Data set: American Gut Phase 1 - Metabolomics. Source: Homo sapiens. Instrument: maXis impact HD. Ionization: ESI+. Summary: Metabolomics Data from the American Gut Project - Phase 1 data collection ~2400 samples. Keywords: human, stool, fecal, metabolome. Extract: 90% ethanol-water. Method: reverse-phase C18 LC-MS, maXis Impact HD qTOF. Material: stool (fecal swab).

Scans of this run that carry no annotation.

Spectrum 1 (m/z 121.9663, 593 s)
LARGE (>25%) at m/z 121.969 / 107.073 / 106.066 / 98.948 / 82.064.

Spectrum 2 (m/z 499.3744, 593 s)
LARGE (>25%) at m/z 499.372.
MEDIUM (5-25%) at m/z 497.388 / 497.324 / 497.245 / 496.599 / 457.345 / 429.017 / 367.270 / 331.290 / 304.984 / 295.092 / 283.176 / 260.211 / 226.947 / 216.919 / 203.126 / 168.997 / 155.019 / 145.085 / 133.026 / 119.008 / 90.904 / 87.044.
SMALL (<5%) at m/z 457.282 / 454.979 / 437.370 / 147.003 / 127.075.

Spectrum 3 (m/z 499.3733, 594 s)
LARGE (>25%) at m/z 499.376.
MEDIUM (5-25%) at m/z 457.337 / 133.026.
SMALL (<5%) at m/z 497.370 / 497.269 / 497.227 / 496.831 / 496.550 / 496.286 / 495.120 / 486.199 / 464.410 / 458.329 / 457.401 / 437.365 / 429.012 / 418.979 / 399.243 / 391.785 / 355.016 / 264.267 / 249.263 / 226.948 / 215.036 / 203.125 / 162.996 / 121.013 / 87.044.

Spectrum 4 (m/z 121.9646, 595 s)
LARGE (>25%) at m/z 122.093 / 122.069 / 121.965.

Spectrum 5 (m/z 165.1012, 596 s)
LARGE (>25%) at m/z 124.087.
MEDIUM (5-25%) at m/z 148.090 / 125.081.
SMALL (<5%) at m/z 149.094 / 137.062 / 123.092 / 122.080 / 107.058 / 85.039 / 84.044 / 83.060 / 82.070.

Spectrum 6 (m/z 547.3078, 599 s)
LARGE (>25%) at m/z 545.367 / 479.323.
MEDIUM (5-25%) at m/z 547.312 / 498.353 / 481.342 / 480.325 / 406.997 / 335.192 / 311.133 / 295.927 / 243.949 / 216.009 / 213.926 / 169.004 / 133.087.
SMALL (<5%) at m/z 545.504 / 544.504 / 532.535 / 520.348 / 480.409 / 478.863 / 476.020 / 365.043 / 309.086 / 219.063 / 210.997 / 147.015 / 111.016.

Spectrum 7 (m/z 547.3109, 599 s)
LARGE (>25%) at m/z 479.320.
MEDIUM (5-25%) at m/z 547.311 / 545.368 / 528.523 / 497.331 / 480.327 / 409.954.
SMALL (<5%) at m/z 532.502 / 481.578 / 481.457 / 480.225 / 421.239 / 410.914 / 386.791 / 331.947 / 319.214 / 311.135 / 296.327 / 281.285 / 277.265 / 244.040 / 233.026 / 178.124 / 171.011 / 169.032 / 163.146 / 158.980 / 111.057.

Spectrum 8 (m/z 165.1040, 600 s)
LARGE (>25%) at m/z 124.087.
MEDIUM (5-25%) at m/z 148.090 / 125.072 / 84.047.

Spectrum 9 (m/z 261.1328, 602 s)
LARGE (>25%) at m/z 261.132.
MEDIUM (5-25%) at m/z 90.982.
SMALL (<5%) at m/z 246.888 / 231.032 / 217.100 / 203.154.

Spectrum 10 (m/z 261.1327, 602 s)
LARGE (>25%) at m/z 261.134.
MEDIUM (5-25%) at m/z 126.039.
SMALL (<5%) at m/z 218.128 / 204.173 / 184.053 / 175.073 / 170.067 / 163.128.

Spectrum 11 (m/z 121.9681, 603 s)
LARGE (>25%) at m/z 121.965.
MEDIUM (5-25%) at m/z 103.955 / 83.061.

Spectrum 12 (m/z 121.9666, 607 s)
LARGE (>25%) at m/z 121.966.
MEDIUM (5-25%) at m/z 95.057.

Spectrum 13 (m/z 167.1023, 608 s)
LARGE (>25%) at m/z 124.087.
MEDIUM (5-25%) at m/z 151.010 / 148.090 / 125.086 / 124.057 / 86.060.
SMALL (<5%) at m/z 151.113 / 149.109 / 149.076 / 125.130 / 123.092 / 109.088 / 102.915 / 84.033 / 83.060.

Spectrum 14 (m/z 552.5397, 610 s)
LARGE (>25%) at m/z 550.633 / 535.535 / 534.529 / 264.267.
MEDIUM (5-25%) at m/z 550.373 / 535.941 / 534.612 / 534.445 / 517.509 / 516.505 / 486.344 / 403.004 / 383.270 / 355.072 / 313.317 / 298.352 / 292.304 / 286.168 / 284.267 / 282.281 / 265.264 / 256.111 / 253.267 / 252.268 / 218.910 / 216.917 / 164.078 / 158.150.

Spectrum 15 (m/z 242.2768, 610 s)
LARGE (>25%) at m/z 214.128 / 201.120 / 184.888 / 181.198 / 175.032 / 112.124 / 100.981 / 86.101 / 85.099.

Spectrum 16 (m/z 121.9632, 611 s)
LARGE (>25%) at m/z 121.966.
SMALL (<5%) at m/z 107.061 / 83.059.

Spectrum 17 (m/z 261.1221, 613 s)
LARGE (>25%) at m/z 234.115 / 220.167 / 204.021 / 90.977.

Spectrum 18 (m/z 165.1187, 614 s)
LARGE (>25%) at m/z 124.087.
MEDIUM (5-25%) at m/z 149.092 / 149.068 / 148.087 / 141.059 / 125.083 / 123.093 / 122.088 / 122.060 / 121.081 / 82.064 / 78.931.
SMALL (<5%) at m/z 83.062.

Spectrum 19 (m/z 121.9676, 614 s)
LARGE (>25%) at m/z 121.967.
MEDIUM (5-25%) at m/z 108.068 / 103.956 / 95.060.

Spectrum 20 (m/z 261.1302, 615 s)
LARGE (>25%) at m/z 261.132.
MEDIUM (5-25%) at m/z 102.128.
SMALL (<5%) at m/z 193.043 / 172.086 / 149.062 / 148.013 / 90.978.

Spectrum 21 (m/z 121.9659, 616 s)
LARGE (>25%) at m/z 121.967.
MEDIUM (5-25%) at m/z 122.099 / 122.070 / 121.071 / 121.057.

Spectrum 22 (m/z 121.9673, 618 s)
LARGE (>25%) at m/z 121.967.
MEDIUM (5-25%) at m/z 98.951.

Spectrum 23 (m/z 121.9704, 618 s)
LARGE (>25%) at m/z 121.967.
MEDIUM (5-25%) at m/z 90.935.

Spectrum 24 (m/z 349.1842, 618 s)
LARGE (>25%) at m/z 349.186.
MEDIUM (5-25%) at m/z 347.171 / 347.103 / 207.132 / 189.024.
SMALL (<5%) at m/z 211.037 / 198.020 / 190.907.

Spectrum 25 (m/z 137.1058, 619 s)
LARGE (>25%) at m/z 137.110.
MEDIUM (5-25%) at m/z 80.048.

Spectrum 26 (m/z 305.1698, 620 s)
LARGE (>25%) at m/z 257.147 / 236.072 / 212.235 / 190.028 / 168.037 / 91.055.
MEDIUM (5-25%) at m/z 303.311 / 303.125 / 288.220 / 258.009 / 184.136 / 171.920 / 169.044 / 133.112 / 90.976.

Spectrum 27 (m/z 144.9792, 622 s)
LARGE (>25%) at m/z 121.966.
MEDIUM (5-25%) at m/z 144.981 / 131.962.
SMALL (<5%) at m/z 133.959 / 122.970 / 104.044.

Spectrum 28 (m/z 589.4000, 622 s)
LARGE (>25%) at m/z 589.405 / 587.550.
MEDIUM (5-25%) at m/z 587.370 / 586.885 / 586.570 / 571.053 / 522.084 / 479.348 / 456.109 / 455.325 / 438.985 / 438.208 / 373.937 / 356.927 / 344.022 / 325.856 / 321.910 / 306.007 / 287.030 / 286.202 / 247.133 / 242.975 / 233.027 / 216.920 / 184.981 / 173.157 / 168.035 / 87.045.

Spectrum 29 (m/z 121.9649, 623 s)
LARGE (>25%) at m/z 122.096 / 121.967.
MEDIUM (5-25%) at m/z 122.073 / 121.076.

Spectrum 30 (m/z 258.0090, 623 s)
LARGE (>25%) at m/z 90.977.
MEDIUM (5-25%) at m/z 256.274 / 239.144 / 232.101 / 212.986 / 191.975 / 191.027 / 190.016 / 147.017 / 123.014 / 108.988 / 104.011.

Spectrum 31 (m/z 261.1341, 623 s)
LARGE (>25%) at m/z 261.131.
MEDIUM (5-25%) at m/z 259.117 / 204.115 / 203.126 / 176.989 / 90.976.
SMALL (<5%) at m/z 252.261 / 190.971 / 158.971 / 124.086 / 122.019.

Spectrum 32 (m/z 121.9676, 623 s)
LARGE (>25%) at m/z 121.966.
MEDIUM (5-25%) at m/z 80.049.

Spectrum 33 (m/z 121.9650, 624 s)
LARGE (>25%) at m/z 121.966.
MEDIUM (5-25%) at m/z 95.062.

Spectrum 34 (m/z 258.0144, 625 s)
LARGE (>25%) at m/z 90.977.
MEDIUM (5-25%) at m/z 256.290 / 241.137 / 191.014 / 190.968 / 190.021 / 190.003 / 187.050 / 172.097 / 133.082 / 111.979 / 108.988 / 104.010 / 91.979 / 87.974.

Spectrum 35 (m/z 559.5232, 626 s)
LARGE (>25%) at m/z 559.519.
MEDIUM (5-25%) at m/z 557.355 / 557.264 / 516.815 / 226.950 / 124.091.
SMALL (<5%) at m/z 554.628 / 521.026 / 516.303 / 513.388 / 493.348 / 420.993 / 395.227 / 388.953 / 358.982 / 356.201 / 314.845 / 288.942 / 190.020 / 162.998 / 90.974 / 87.044.

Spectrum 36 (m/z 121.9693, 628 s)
LARGE (>25%) at m/z 121.966.
MEDIUM (5-25%) at m/z 80.060.

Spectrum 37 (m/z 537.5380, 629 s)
LARGE (>25%) at m/z 537.538 / 282.278.
MEDIUM (5-25%) at m/z 479.324 / 336.063 / 299.307 / 283.286 / 281.298 / 147.010.
SMALL (<5%) at m/z 535.343 / 519.519 / 480.313 / 398.984 / 392.986 / 356.063 / 332.963 / 325.998 / 309.958 / 300.988 / 298.959 / 284.284 / 265.999 / 168.036 / 163.147 / 162.993 / 158.962 / 147.121 / 117.056 / 101.070.

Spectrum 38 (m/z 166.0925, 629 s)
LARGE (>25%) at m/z 124.087.
MEDIUM (5-25%) at m/z 148.087 / 125.067.
SMALL (<5%) at m/z 164.117 / 135.094 / 121.074 / 107.063 / 84.045 / 83.058 / 81.040.

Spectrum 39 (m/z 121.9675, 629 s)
LARGE (>25%) at m/z 121.966.
MEDIUM (5-25%) at m/z 98.951.

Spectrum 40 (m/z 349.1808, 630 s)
LARGE (>25%) at m/z 330.991 / 288.112 / 283.088 / 279.050 / 279.013 / 240.982 / 237.056 / 223.136 / 213.030 / 211.040 / 204.059 / 181.074 / 173.090 / 158.963 / 124.106.
